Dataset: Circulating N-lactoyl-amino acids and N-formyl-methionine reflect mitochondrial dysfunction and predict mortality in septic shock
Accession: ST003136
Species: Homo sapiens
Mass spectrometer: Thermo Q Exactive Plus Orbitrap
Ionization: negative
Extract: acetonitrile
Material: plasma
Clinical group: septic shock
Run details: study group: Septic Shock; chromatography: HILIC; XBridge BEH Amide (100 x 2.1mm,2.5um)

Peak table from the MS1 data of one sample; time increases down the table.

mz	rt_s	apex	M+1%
249.044	224	1.2e6	-
311.071	224	1.1e6	-
79.957	224	1.1e6	-
255.233	224	1.1e6	20
129.036	224	1.0e6	-
158.082	224	1.0e6	-
273.008	224	8.4e5	-
103.043	224	7.9e5	-
88.004	224	7.8e5	-
105.053	224	7.6e5	-
189.004	224	7.1e5	-
103.044	224	7.0e5	-
196.048	224	6.3e5	-
105.044	224	6.2e5	-
99.045	224	5.9e5	-
139.017	224	5.5e5	-
143.035	224	5.2e5	-
106.981	224	5.1e5	-
125.991	224	5.0e5	-
217.035	224	4.4e5	-
105.019	224	4.0e5	-
255.160	224	3.8e5	-
103.006	224	3.6e5	-
295.028	224	3.6e5	-
217.086	224	3.5e5	-
295.051	224	3.4e5	-
229.089	224	3.4e5	-
357.083	224	3.3e5	-
173.082	224	3.2e5	-
251.021	224	3.0e5	-
157.087	224	3.0e5	-
288.018	224	2.7e5	-
281.249	224	2.7e5	-
188.093	224	2.5e5	-
130.051	224	2.4e5	-
361.151	224	2.3e5	-
279.233	224	2.1e5	-
172.062	224	2.1e5	-
275.095	224	2.1e5	-
128.040	224	2.0e5	-
